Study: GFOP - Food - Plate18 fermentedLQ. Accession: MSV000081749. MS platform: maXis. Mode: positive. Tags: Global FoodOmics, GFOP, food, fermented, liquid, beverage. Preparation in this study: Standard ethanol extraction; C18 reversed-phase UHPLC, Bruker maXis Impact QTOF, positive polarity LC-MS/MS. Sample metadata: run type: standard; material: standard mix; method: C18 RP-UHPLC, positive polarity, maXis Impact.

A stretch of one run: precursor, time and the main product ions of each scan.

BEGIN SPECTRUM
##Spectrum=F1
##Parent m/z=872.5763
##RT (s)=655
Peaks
872.574 : 100
707.461 : 8
307.260 : 8
237.084 : 6
870.075 : 4
END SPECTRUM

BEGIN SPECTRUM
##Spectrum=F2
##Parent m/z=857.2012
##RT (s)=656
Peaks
855.205 : 100
857.204 : 78
357.067 : 22
355.070 : 15
358.068 : 12
356.071 : 12
361.026 : 10
301.059 : 9
299.064 : 8
373.100 : 8
359.065 : 7
431.085 : 7
360.029 : 6
223.064 : 6
374.101 : 5
300.063 : 5
372.101 : 5
285.009 : 4
371.101 : 4
375.095 : 4
END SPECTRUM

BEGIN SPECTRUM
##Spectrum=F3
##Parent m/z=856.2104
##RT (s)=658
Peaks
856.208 : 100
355.069 : 54
357.070 : 54
356.071 : 45
299.062 : 30
358.069 : 25
373.095 : 23
361.027 : 20
300.064 : 20
371.101 : 18
285.011 : 17
223.064 : 17
431.087 : 16
359.029 : 16
301.056 : 16
372.101 : 14
287.005 : 12
360.023 : 12
224.062 : 11
225.059 : 10
374.093 : 10
432.087 : 10
297.084 : 9
429.087 : 9
362.025 : 8
359.061 : 8
167.054 : 8
430.091 : 8
END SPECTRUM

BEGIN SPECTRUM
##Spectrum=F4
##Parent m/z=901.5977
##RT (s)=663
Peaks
901.599 : 100
475.284 : 6
765.493 : 5
87.043 : 5
591.370 : 5
341.193 : 4
879.611 : 4
649.402 : 4
533.333 : 4
707.450 : 4
359.202 : 4
899.109 : 4
899.623 : 4
307.264 : 3
200.129 : 3
117.092 : 3
END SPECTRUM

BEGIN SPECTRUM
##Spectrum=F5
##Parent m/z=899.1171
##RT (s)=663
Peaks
533.333 : 100
899.116 : 76
475.295 : 73
200.123 : 70
649.416 : 65
307.261 : 65
87.046 : 57
823.541 : 47
133.086 : 46
897.612 : 46
650.413 : 45
417.255 : 44
765.474 : 43
707.456 : 39
99.083 : 38
203.130 : 35
897.289 : 35
175.134 : 33
591.373 : 32
END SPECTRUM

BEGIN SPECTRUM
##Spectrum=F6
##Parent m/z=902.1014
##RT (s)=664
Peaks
902.099 : 100
765.492 : 6
707.454 : 5
649.411 : 5
881.584 : 4
475.287 : 4
533.323 : 4
87.045 : 4
200.117 : 3
899.110 : 3
307.258 : 3
229.141 : 3
417.247 : 3
650.413 : 3
534.335 : 3
591.386 : 2
175.134 : 2
59.051 : 2
END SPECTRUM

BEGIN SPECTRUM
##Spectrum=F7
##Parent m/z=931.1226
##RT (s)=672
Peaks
931.120 : 100
928.650 : 6
765.507 : 5
417.251 : 5
928.134 : 5
475.294 : 4
929.151 : 4
533.338 : 4
200.120 : 4
929.614 : 4
823.533 : 4
707.458 : 3
649.409 : 3
425.221 : 3
307.256 : 3
591.387 : 3
87.043 : 3
929.241 : 3
927.899 : 3
99.082 : 3
206.139 : 3
END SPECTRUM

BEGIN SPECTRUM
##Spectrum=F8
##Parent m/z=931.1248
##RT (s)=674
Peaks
931.121 : 100
591.379 : 4
823.538 : 4
765.499 : 4
533.329 : 4
417.243 : 4
649.422 : 3
475.289 : 3
307.265 : 3
928.149 : 3
87.045 : 3
929.160 : 3
200.124 : 3
707.459 : 3
908.621 : 3
927.646 : 3
650.414 : 2
928.634 : 2
81.031 : 2
928.388 : 2
123.046 : 2
881.592 : 2
177.114 : 2
END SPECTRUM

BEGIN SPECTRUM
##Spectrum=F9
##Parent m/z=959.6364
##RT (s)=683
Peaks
959.634 : 100
307.264 : 8
591.358 : 5
957.665 : 5
823.536 : 5
200.121 : 5
475.289 : 4
87.044 : 4
649.407 : 4
957.167 : 3
533.333 : 3
941.606 : 3
765.500 : 3
417.247 : 3
END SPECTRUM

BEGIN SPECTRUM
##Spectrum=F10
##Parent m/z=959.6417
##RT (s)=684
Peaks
959.638 : 100
591.370 : 8
307.261 : 7
957.155 : 7
957.671 : 7
766.511 : 5
765.504 : 5
533.329 : 5
87.044 : 4
823.534 : 4
707.452 : 4
881.595 : 4
475.280 : 3
157.122 : 3
649.414 : 3
263.238 : 3
287.184 : 3
END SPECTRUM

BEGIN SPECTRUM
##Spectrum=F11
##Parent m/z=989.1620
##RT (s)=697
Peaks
989.158 : 100
307.264 : 6
986.686 : 6
987.188 : 6
939.644 : 5
985.648 : 4
157.124 : 4
649.405 : 3
986.185 : 3
475.282 : 3
707.446 : 3
823.551 : 3
END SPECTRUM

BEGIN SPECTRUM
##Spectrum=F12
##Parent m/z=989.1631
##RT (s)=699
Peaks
989.159 : 100
986.679 : 11
987.187 : 7
765.495 : 6
591.364 : 6
307.258 : 5
707.471 : 5
823.542 : 5
986.158 : 4
87.045 : 4
157.124 : 4
649.403 : 4
203.130 : 4
99.081 : 4
133.103 : 4
985.657 : 3
END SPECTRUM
